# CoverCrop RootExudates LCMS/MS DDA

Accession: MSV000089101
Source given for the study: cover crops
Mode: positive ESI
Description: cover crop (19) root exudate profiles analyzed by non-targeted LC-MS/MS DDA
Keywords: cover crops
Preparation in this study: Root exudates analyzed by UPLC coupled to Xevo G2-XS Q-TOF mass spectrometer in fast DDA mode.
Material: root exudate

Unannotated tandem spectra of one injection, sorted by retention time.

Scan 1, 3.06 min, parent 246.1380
strong (>30%): 85.0291 164.0710
medium (5-30%): 164.0822 165.0716 124.0859 148.1123 146.0622 148.0792 96.0843 164.1074 165.1080 188.1013
weak (<5%): 118.0635 144.0795

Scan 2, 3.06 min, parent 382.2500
strong (>30%): 100.1128
medium (5-30%): 83.0877 112.1102 227.1727 193.1416
weak (<5%): 382.2447 119.0551 114.0928

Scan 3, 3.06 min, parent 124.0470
strong (>30%): 77.0389 79.0545 106.0654
weak (<5%): 78.0416

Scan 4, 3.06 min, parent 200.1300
strong (>30%): 112.1130 72.0802
medium (5-30%): 83.0890 72.0877 55.0552 167.0680 142.0719 154.0688 172.0762 155.0550 192.0803 82.0670 93.0733 168.0789 118.0880 127.0550 122.0617 83.0827 171.0497 100.0659 156.0358 131.0759 155.0838 160.1192 91.0569 119.0503 98.0782 185.0878

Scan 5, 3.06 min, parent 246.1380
strong (>30%): 85.0281 164.0706 164.1006 120.0847
medium (5-30%): 146.0625 164.0814 85.0344 152.0832 203.1226 118.0650 174.0902 134.0954 186.0896 130.0631 165.0365 201.0745 146.0482 146.1057 105.0728 114.0897 165.0704 146.0978 121.0957 158.0934 148.0830 147.0453 133.0665 124.0863

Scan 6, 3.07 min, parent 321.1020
strong (>30%): 304.1674 202.1210 240.1253 112.1105 177.0968 263.1379 120.0912 174.0900 129.0710 81.0442 172.0763 305.1622 209.1669 149.1067 138.1238 177.1469 134.0808 205.0751 135.0858 120.0830 259.1848 176.1108 206.1267 204.0717 187.1124 123.0476 120.0451 304.1388

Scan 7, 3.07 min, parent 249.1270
strong (>30%): 91.0547 204.1382 167.0852 168.1073 106.0656 160.1163 151.0484 79.0566 147.0854 107.0474 168.0716 166.0893 150.0611
medium (5-30%): 108.0816 164.0947 158.1126 135.0962 121.0807 160.0541 94.0637 150.0323 167.0618 129.0675 107.0581 134.0992 109.1031 148.0823 157.1393

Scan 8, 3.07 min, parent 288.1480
strong (>30%): 112.1130 130.0505
medium (5-30%): 112.1056 118.0721 159.0655 130.0711 230.1454 175.0890 148.0613 147.0835 206.0862 101.0243 244.1394 111.0800 83.0916 270.1468 183.0315 83.0826 95.0612 114.0539 171.0923 199.0499 232.1091 252.1597 148.0696 109.0836 122.0706 113.1120

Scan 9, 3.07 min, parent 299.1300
strong (>30%): 112.1135 156.1369 156.1471
medium (5-30%): 93.0701 125.0620 89.0590 100.1132 91.0551 156.1531 200.1307 217.1510 136.1103 299.1327 281.1824 176.1135 95.0873 113.1147 120.0808 74.0600 144.0847 217.1235 110.0653 138.0936 181.1070 282.1786 224.0959 89.0642 147.0816

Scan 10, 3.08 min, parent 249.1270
strong (>30%): 91.0537 204.1385
medium (5-30%): 107.0520 120.0803 158.1182 135.0471 232.1384 98.0981 168.0704 134.0986 106.0688 186.1258 122.0633 132.0428 77.0373 79.0557 135.0410 133.0251 168.0616 186.1342 123.0952 123.0895 112.1125 220.1656 58.0686 192.0975 185.0872 159.0753

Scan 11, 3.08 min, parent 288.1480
strong (>30%): 112.1134 130.0517
medium (5-30%): 160.0708 159.0664 230.1355 206.0769 190.0863 113.1175 224.1511 228.1673 186.1245 207.1495 245.1042 130.0657 144.0767 230.1460 119.9832 202.1057 157.0803 234.1587 84.0442 206.1261 253.1392 174.0627 214.1236 112.0415 171.0869 114.0516

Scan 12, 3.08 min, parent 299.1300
strong (>30%): 112.1126 156.1402
medium (5-30%): 93.0726 74.0600 83.0858 89.0602 178.0884 100.1109 113.1152 118.0516 207.1527 224.0953 200.1364 199.1027 271.1821 91.0546 166.0865 281.1713 110.0803 136.0398 178.1100 136.1116 70.0635 237.1364 136.0736
weak (<5%): 139.0442 148.0800 110.1072

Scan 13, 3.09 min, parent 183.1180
strong (>30%): 84.0460 130.0654
medium (5-30%): 87.0378 77.0370 168.0887 100.1175 181.0853 83.0881 127.0577 97.9700 180.0514 165.0716 152.0890 153.0690 169.0831 106.0761 124.0733 129.0697 87.0427 102.0617 124.9954 91.0518 81.0492 134.0957 93.0619 169.0914 96.0475 101.0190

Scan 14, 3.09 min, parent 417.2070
strong (>30%): 316.1886 112.1131 160.0733 206.1302 177.0978
medium (5-30%): 96.0541 223.1326 187.1125 155.1117 261.1303 108.0550 417.2014 283.1375 97.0717 111.0769 320.2253 372.2133 282.1242 118.0525 86.0983 114.0925 153.1245 223.1458 126.0666 291.1863 201.1356 240.2690 399.2121

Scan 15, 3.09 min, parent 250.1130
strong (>30%): 190.1241 91.0547 135.0439
medium (5-30%): 186.1300 169.0992 81.0716 79.0531 168.0681 191.1256 106.0693 148.1123 158.1181 107.0513 150.0580 106.0629 122.0590 121.0755 124.0809 150.0512 168.1090 134.1055 120.0839 123.0872 107.0589 123.0469 148.0766 118.0658 135.0802

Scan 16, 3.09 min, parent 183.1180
strong (>30%): 84.0439
medium (5-30%): 83.0852 154.0692 56.9424 148.1206 83.0928 79.0562 95.0693 127.0551 125.0059 128.0623 120.0442 168.0853 115.0560 143.0666 55.0553 77.0374 81.0378 122.0906 85.0428 169.0922 59.0407 107.0698 130.0645 142.0793 156.0835 77.0449 140.0601

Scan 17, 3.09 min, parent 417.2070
strong (>30%): 177.0999 316.1866 223.1351 96.0545 160.0744
medium (5-30%): 160.0836 177.1084 118.0501 139.0839 227.1196 112.1131 112.1188 159.0878 117.0683 178.0991 160.0660 317.2054 358.1800 400.2072 224.1355 155.1043 114.0976 126.0659 201.1269 399.2263 317.1839 118.0672 372.2184

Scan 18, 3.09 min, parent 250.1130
strong (>30%): 190.1215 91.0535 190.1316 169.0969 106.0688 135.0453
medium (5-30%): 91.0614 121.0931 123.0937 134.0970 107.0529 148.1123 168.1021 168.1135 132.0863 151.0999 160.0856 172.1150 151.0854 116.0653 204.1414 140.1096 190.0890 109.0756 133.0771 120.0829 138.1092 135.0795

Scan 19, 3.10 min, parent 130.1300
strong (>30%): 77.0400 103.0546
medium (5-30%): 91.0517 115.0542 128.0512 116.0649 103.0643 128.0671 102.0417 57.0762 128.0601 63.0260 102.0480 91.0570
weak (<5%): 105.0686 101.0409

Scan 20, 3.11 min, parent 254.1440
strong (>30%): 112.1113 112.1164
medium (5-30%): 83.0849 91.0544 121.1003 143.0701 71.0524 199.1863 154.0813 113.1127 120.0857 106.0752 216.0510 137.0656 219.1677 167.0916 124.0124 163.0605 123.0785 237.1495 177.0708 209.1077 93.0734 172.0908 110.0729 151.1235 210.1172 93.0660

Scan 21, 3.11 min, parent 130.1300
strong (>30%): 103.0559 77.0402
medium (5-30%): 102.0457 115.0523 91.0504 91.0570 128.0485 104.0548 102.0553 127.0596 74.0971
weak (<5%): 104.0648

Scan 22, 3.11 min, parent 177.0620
strong (>30%): 89.0401 117.0355 95.0588 160.0817 72.0436 95.0662
medium (5-30%): 77.0390 134.0368 132.0800 149.1001 107.0505 133.0747 163.1012 91.0589 105.0746 115.0574 68.0519 120.0837 107.0573 92.0508 108.0512 72.0495 122.1060 132.0461 136.0860 130.0643 133.0838 91.0520

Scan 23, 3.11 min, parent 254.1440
strong (>30%): 112.1137
medium (5-30%): 123.0774 173.0953 146.0993 110.0300 79.0553 209.1667 240.0499 141.0735 213.1134 108.0856 109.0671 138.0662 119.0831 173.0900 105.0702 113.0536 194.0746 113.0624 100.0748 189.0883 114.0952 136.0726 178.1013 110.0733 172.0843 239.1254 98.1011

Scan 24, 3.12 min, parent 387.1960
strong (>30%): 286.1785 177.1002 193.1250 160.0733 234.1593
medium (5-30%): 211.1440 211.1309 96.0542 118.0497 114.0924 76.0513 147.1172 269.2007 287.1807 96.0616 192.1048 370.2509 147.0805 111.0831 194.1297 175.1143 268.1647 130.0507 135.0757 269.1703 114.0607 95.0553 270.1712

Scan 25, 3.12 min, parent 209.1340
strong (>30%): 109.0757 127.0872
medium (5-30%): 83.0623 109.0412 82.0649
weak (<5%): 83.0854

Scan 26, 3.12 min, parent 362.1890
strong (>30%): 112.1128 172.1322 316.1812
medium (5-30%): 232.0610 234.0959 172.1421 120.0804 109.0269 85.0359 127.0383 174.1052 177.1021 316.1662 187.0693 136.0769 132.0744 81.0354 228.1139 122.0653 119.0527 280.1594 180.0663 298.1609 345.1909 69.0392 224.1193 238.0426 220.0585

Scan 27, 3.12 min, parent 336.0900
strong (>30%): 160.0395
medium (5-30%): 147.0785 130.0490 112.1132
weak (<5%): 150.0538 135.0797 144.0686 144.0623

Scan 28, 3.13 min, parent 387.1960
strong (>30%): 286.1761 177.0978 193.1228 160.0714 96.0571 211.1331 234.1608
medium (5-30%): 118.0535 114.0900 118.0461 160.0783 159.0807 268.1614 287.1828 76.0509 194.1234 83.0886 192.1011 175.1092 110.0737 370.2524 250.1579 108.0560 269.1916 232.1474 112.1122 178.1025 157.1009

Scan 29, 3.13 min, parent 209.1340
strong (>30%): 109.0763 127.0871
medium (5-30%): 83.0614 110.0805 109.0387
weak (<5%): 128.0948 82.0666

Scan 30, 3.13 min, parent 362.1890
strong (>30%): 112.1136 172.1326
medium (5-30%): 232.0607 316.1830 145.0478 132.0769 172.1428 90.0521 119.0501 298.1736 117.0717 281.1205 232.0524 127.0447 345.1181 149.0311 187.0553 263.1147 114.0912 126.0518 173.1458 90.0578 157.0639 127.0379 114.0704 169.0542 345.2352 145.0550
